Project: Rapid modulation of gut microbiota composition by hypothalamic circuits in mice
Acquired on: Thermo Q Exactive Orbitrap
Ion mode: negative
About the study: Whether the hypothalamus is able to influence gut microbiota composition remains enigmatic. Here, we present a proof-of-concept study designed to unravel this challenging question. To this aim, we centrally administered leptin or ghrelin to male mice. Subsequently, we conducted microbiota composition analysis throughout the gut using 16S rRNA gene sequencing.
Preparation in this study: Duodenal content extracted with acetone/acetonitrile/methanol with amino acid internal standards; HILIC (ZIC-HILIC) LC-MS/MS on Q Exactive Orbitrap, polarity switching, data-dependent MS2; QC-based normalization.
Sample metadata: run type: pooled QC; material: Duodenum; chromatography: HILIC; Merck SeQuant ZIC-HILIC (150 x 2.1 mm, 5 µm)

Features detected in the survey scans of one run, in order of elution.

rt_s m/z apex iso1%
453 674.3244 1.6e5 -
453 169.0517 1.6e5 -
453 130.9312 1.5e5 -
453 646.3286 1.1e5 -
453 158.9921 1.1e5 -
453 434.0229 1.1e5 -
453 84.0096 7.0e4 -
453 121.0056 6.8e4 -
453 144.9786 6.1e4 -
453 137.0368 5.7e4 -
453 165.0316 5.5e4 -
453 110.0009 3.9e4 -
456 180.0345 9.0e5 -
456 135.9722 6.0e5 -
456 320.9598 4.8e5 -
456 154.9998 2.2e5 -
456 340.2241 1.3e5 -
456 91.0110 1.3e5 -
456 109.0420 9.6e4 -
456 116.9299 9.5e4 -
456 96.9610 8.7e4 -
456 242.0520 8.4e4 -
456 124.0164 6.7e4 -
456 183.0556 4.4e4 -
460 318.9629 8.5e5 -
460 227.1405 6.5e5 -
460 85.0300 6.4e5 -
460 297.0463 5.9e5 -
460 71.0139 5.5e5 -
460 498.2888 4.7e5 25
460 66.0097 2.7e5 -
460 421.1829 2.5e5 -
460 83.0142 1.8e5 -
460 79.9572 1.4e5 -
460 138.8613 1.2e5 -
460 88.0046 8.5e4 -
460 63.5051 7.4e4 -
460 322.9572 7.1e4 -
460 156.0062 5.6e4 -
463 204.1247 9.0e5 -
463 87.0093 8.1e5 -
463 136.8644 7.6e5 -
463 208.9863 4.3e5 -
463 261.1275 4.0e5 -
463 174.0134 3.8e5 -
463 230.9984 2.3e5 -
463 182.9990 2.2e5 -
463 276.0359 2.0e5 -
463 365.0363 1.7e5 -
463 172.0265 1.1e5 -
463 134.0009 9.4e4 -
463 88.9886 8.9e4 -
463 182.0466 7.7e4 -
463 117.0570 7.7e4 -
463 138.9719 7.7e4 -
463 114.9911 5.9e4 -
466 175.0137 6.5e5 -
466 690.3188 6.1e5 38
466 239.0775 3.3e5 -
466 295.6091 2.7e5 -
466 90.9819 1.6e5 -
466 127.0049 1.4e5 -
466 190.0365 1.4e5 -
466 274.9496 1.3e5 -
466 100.0049 7.3e4 -
466 154.0157 7.1e4 -
466 68.9938 5.7e4 -
469 599.3197 8.2e5 -
469 243.0622 7.2e5 -
469 302.9680 6.6e5 -
469 355.0096 4.5e5 -
469 321.0460 4.0e5 -
469 304.9649 3.7e5 -
469 91.9903 3.2e5 -
469 113.0258 2.9e5 -
469 597.3025 2.7e5 -
469 321.0237 2.1e5 -
469 349.0413 2.1e5 -
469 338.9263 1.8e5 -
469 336.9290 1.6e5 -
472 571.2888 8.9e5 -
472 266.0879 8.8e5 12
472 184.9589 4.8e5 -
472 433.2456 4.1e5 -
472 494.3612 3.1e5 -
472 103.0411 1.2e5 -
472 293.0503 1.0e5 -
472 265.0199 9.7e4 -
472 153.0317 7.7e4 -
472 84.9436 7.3e4 -
472 90.9858 6.2e4 -
472 69.0094 5.9e4 -
472 159.0673 5.5e4 -
476 86.0001 7.2e5 -
476 80.9752 4.3e5 -
476 399.2613 3.8e5 -
476 140.9873 3.8e5 -
476 210.9838 2.9e5 -
476 245.9841 2.6e5 -
476 283.0781 2.4e5 -
476 253.0313 2.0e5 -
476 207.0517 1.9e5 -
476 273.0201 1.9e5 -
476 197.0131 1.8e5 -
476 287.0080 1.6e5 -
476 82.9719 1.5e5 -
476 113.0006 1.4e5 -
476 163.0259 1.4e5 -
476 142.9829 1.4e5 -
476 135.0320 1.3e5 -
476 152.9969 1.2e5 -
476 248.0775 1.0e5 -
476 296.9814 9.8e4 -
476 146.9399 9.8e4 -
476 82.9465 8.5e4 -
476 161.0103 7.9e4 -
476 94.9726 7.3e4 -
476 139.0050 7.1e4 -
476 140.9817 7.1e4 -
476 63.9925 3.8e4 -
479 231.9318 8.6e5 -
479 204.0307 6.1e5 12
479 676.3404 5.2e5 37
479 90.9809 2.9e5 -
479 83.0255 2.5e5 -
479 510.3292 2.4e5 -
479 326.2086 2.3e5 -
479 190.9293 2.2e5 -
479 72.9933 1.3e5 -
479 317.6404 1.2e5 -
479 91.0146 8.4e4 -
479 183.0052 7.9e4 -
479 165.0317 4.5e4 -
479 94.0121 4.0e4 -
479 190.0551 3.0e4 -
482 220.0830 4.0e5 -
482 178.0521 4.8e4 -
486 850.5643 8.5e5 -
486 82.9614 8.5e5 -
486 155.0110 3.8e5 -
486 125.9922 2.7e5 -
486 426.1919 1.1e5 -
486 90.9908 6.2e4 -
486 317.0517 4.8e4 -
489 824.5473 2.0e5 60
489 411.2613 1.8e5 -
489 150.0240 1.7e5 -
489 274.0963 1.6e5 -
489 520.2673 6.4e4 -
492 256.0940 2.1e5 -
492 348.1931 1.5e5 -
492 471.2826 7.8e4 -
496 397.2458 8.3e5 22
496 161.0467 3.0e5 -
496 441.2719 2.7e5 -
496 143.0362 1.8e5 -
496 514.3242 1.7e5 -
496 346.1987 1.2e5 -
496 525.3021 9.2e4 -
496 470.2986 8.9e4 29
496 431.2321 7.4e4 -
496 540.3396 3.5e4 -
499 627.3739 7.5e5 -
499 344.2193 7.2e5 19
499 358.1986 4.7e5 -
499 313.1768 3.6e5 -
499 332.1650 3.4e5 18
499 526.3240 1.6e5 -
499 378.2036 1.3e5 -
499 89.1765 1.2e5 -
499 429.2182 1.1e5 -
499 816.5768 5.2e4 -
502 213.1250 6.3e5 -
506 334.1773 5.0e5 -
506 184.0754 3.6e5 -
506 188.0936 2.2e5 -
506 144.1042 2.1e5 -
506 90.9988 1.9e5 -
506 455.2477 1.9e5 -
506 195.1011 1.3e5 -
506 397.2195 8.3e4 -
506 279.0839 7.9e4 -
509 180.0168 8.2e5 -
509 183.9928 7.5e5 15
509 248.1143 4.7e5 9
509 778.5633 2.3e5 50
509 528.2819 2.0e5 -
509 676.3399 1.5e5 -
509 544.2790 1.4e5 34
509 571.3464 1.4e5 -
509 324.1930 8.9e4 -
509 183.0006 7.1e4 -
509 92.0351 4.9e4 -
512 266.0879 8.3e5 -
512 527.3188 8.3e5 -
512 209.0673 8.1e5 7
512 412.2201 7.3e5 -
512 68.9957 6.6e5 -
512 415.2201 6.4e5 -
512 344.1830 5.2e5 -
